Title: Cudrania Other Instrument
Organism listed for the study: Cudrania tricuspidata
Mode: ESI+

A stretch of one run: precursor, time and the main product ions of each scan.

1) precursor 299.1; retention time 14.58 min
137.0,1465
164.9,10000
166.0,791
182.9,497
197.0,641
215.2,2354
227.1,591
229.1,581
243.2,6079
244.1,569
253.2,3250
254.1,760
257.2,1866
271.2,7827
272.2,1727
281.1,6387
282.2,910
299.2,4062

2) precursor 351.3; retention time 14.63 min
281.2,1027
285.2,220
295.3,884
297.2,10000
305.3,230
309.2,6021
322.2,925
323.2,3342
333.3,7720
336.3,2428
351.3,271

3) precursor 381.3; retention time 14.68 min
229.1,228
299.3,200
311.2,10000
312.2,398
323.2,3940
325.2,463
335.3,227
339.2,6538
353.2,5107
363.3,1208
366.2,1232
381.4,1321

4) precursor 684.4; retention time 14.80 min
269.0,283
285.1,221
299.1,201
325.2,512
341.1,942
355.3,2021
358.3,841
359.0,3657
429.3,10000
666.9,260

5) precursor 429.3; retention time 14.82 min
341.1,1901
343.1,309
358.3,1166
358.9,10000

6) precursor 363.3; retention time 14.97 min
147.0,359
161.1,296
175.1,237
189.0,10000
201.1,307
207.0,627
243.1,1168
251.2,248
279.2,1783
289.1,1041
295.2,5054
307.3,890
335.3,1335
345.3,892
363.4,820

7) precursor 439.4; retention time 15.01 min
365.3,2333
367.3,371
383.3,10000
421.3,5181

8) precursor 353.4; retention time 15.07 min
135.1,311
137.0,235
149.0,378
151.1,297
161.0,268
163.1,549
165.0,210
173.1,421
177.1,423
187.2,225
243.2,3628
245.2,209
261.3,10000
263.3,602
279.3,1578
297.4,211
317.5,482
335.5,2559

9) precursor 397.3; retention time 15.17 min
283.1,843
307.2,382
323.2,4939
325.2,10000
337.2,1074
339.2,3547
347.4,200
365.2,2335
379.3,793

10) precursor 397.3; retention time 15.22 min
283.2,797
307.2,219
323.2,4841
325.2,10000
337.3,965
339.3,3806
365.3,2301
379.3,839

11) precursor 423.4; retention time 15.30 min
295.2,10000
296.2,1743
323.2,914
331.2,1523
332.3,329
337.2,3430
338.4,840
349.3,6982
350.3,1475
351.3,1233
352.3,320
363.4,2406
364.3,631
367.3,1962
368.4,500
377.3,1069
405.4,3040
406.4,842

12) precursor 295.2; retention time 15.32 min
118.9,1189
121.0,2490
165.0,967
172.9,1054
177.0,10000
183.1,2396
195.1,1963
196.1,820
211.1,5654
212.1,1327
213.1,889
221.1,790
239.0,4456
249.1,1260
267.2,4302
268.2,1002
277.1,3108
295.1,2333

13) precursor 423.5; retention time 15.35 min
295.1,10000
296.2,1663
309.3,367
323.2,898
331.2,1495
332.3,311
337.2,3674
338.3,848
349.3,7563
350.3,1606
351.3,1445
363.3,3081
364.3,625
367.3,2000
368.3,366
377.3,1126
405.4,3567
406.4,721

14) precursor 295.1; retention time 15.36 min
119.0,1888
120.9,1815
165.0,755
177.0,10000
178.0,679
183.1,1816
184.2,707
193.2,617
195.0,3826
211.1,4629
212.1,586
221.3,700
239.1,2993
240.1,629
251.3,725
267.2,4834
277.1,2690
295.2,3606

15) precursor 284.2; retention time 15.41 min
137.9,265
166.0,10000
167.0,325
184.1,2126
211.1,292
212.3,220
227.2,272
255.1,4951
256.1,5889
257.3,320
266.1,4709
267.2,3601
268.3,362

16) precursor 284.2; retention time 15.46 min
137.9,374
166.0,10000
167.0,253
184.1,2278
211.9,421
227.3,301
240.2,350
255.2,6201
256.2,4736
257.1,364
266.1,4387
267.3,3274
268.2,607
269.0,213

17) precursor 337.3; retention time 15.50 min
135.0,753
175.0,784
201.0,443
219.0,553
245.1,260
263.2,723
281.3,322
283.2,220
291.2,638
309.3,333
319.2,10000
320.2,1996
322.2,2402
323.3,507

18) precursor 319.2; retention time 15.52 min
145.1,1876
171.0,639
173.1,645
197.1,1611
201.1,10000
202.1,1322
245.3,1864
248.2,1140
263.3,3296
264.3,509
273.3,1553
274.3,524
275.2,580
291.3,3699
292.3,463
301.2,6660
302.2,1313
319.3,3828

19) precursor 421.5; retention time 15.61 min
247.1,7139
248.2,1071
283.2,777
301.2,1215
307.2,1556
335.3,736
337.2,1128
347.3,992
350.3,1187
363.3,5747
364.3,964
391.3,689
393.4,850
403.3,1262
405.6,1117
406.3,10000
407.4,2844
421.3,3713

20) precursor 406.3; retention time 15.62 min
307.1,1389
321.2,282
333.2,296
345.3,565
346.4,208
350.1,3333
351.3,463
363.3,10000
364.3,1393
373.3,238
391.4,1715

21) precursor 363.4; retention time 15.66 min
147.0,447
161.0,314
175.0,323
188.9,10000
190.1,1021
207.0,744
243.1,1318
251.2,468
279.1,1718
280.2,453
289.2,702
295.2,1517
307.2,1223
308.2,312
335.2,1124
336.3,302
345.2,685
363.3,1421

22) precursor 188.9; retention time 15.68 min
64.8,203
92.9,4006
104.9,589
121.0,872
132.9,2031
161.0,10000
189.3,619

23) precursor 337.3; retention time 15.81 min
267.1,1064
271.2,378
281.2,621
283.1,10000
284.1,1478
291.2,351
295.1,5259
296.2,1006
308.2,945
309.3,2942
310.2,551
319.2,6353
320.3,1213
322.2,1501
323.3,255

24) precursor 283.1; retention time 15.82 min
118.8,447
121.0,1680
153.1,746
165.0,9092
165.9,441
181.1,932
183.2,754
199.1,1478
200.1,710
201.0,599
227.1,2034
228.4,1124
229.1,870
237.2,995
255.1,10000
256.2,1479
265.0,469
283.2,4331

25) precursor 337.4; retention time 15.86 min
267.2,1140
271.1,252
281.2,635
283.1,10000
284.2,1508
291.3,338
295.2,5610
296.2,930
308.1,964
309.3,3042
310.3,716
319.2,6528
320.3,1250
322.2,1578
323.3,355
337.3,277

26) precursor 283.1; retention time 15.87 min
117.1,428
118.9,534
121.0,1517
121.9,571
122.8,506
165.0,10000
166.0,686
171.1,2441
181.0,492
183.0,981
198.9,1184
227.1,2817
229.1,1354
237.1,358
255.2,9580
256.2,2747
265.2,2233
283.2,4568

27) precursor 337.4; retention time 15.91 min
267.2,986
271.1,302
281.1,645
283.1,10000
284.1,1655
291.2,356
295.2,5645
296.3,1072
308.2,1046
309.2,2969
310.3,527
319.2,6641
320.3,1409
322.2,1604
323.2,334
337.3,330

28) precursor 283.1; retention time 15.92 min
118.9,1151
121.0,1586
165.0,9902
166.0,1287
171.0,855
181.0,1180
183.0,606
199.2,2708
200.0,717
211.5,1161
227.2,1169
229.2,1016
237.1,1489
241.2,986
255.2,10000
256.3,2103
265.1,2032
283.2,3120

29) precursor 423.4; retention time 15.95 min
349.3,2466
351.3,348
367.3,10000
405.3,4897

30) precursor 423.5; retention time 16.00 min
349.3,2428
351.3,281
367.3,10000
368.4,279
405.3,4702
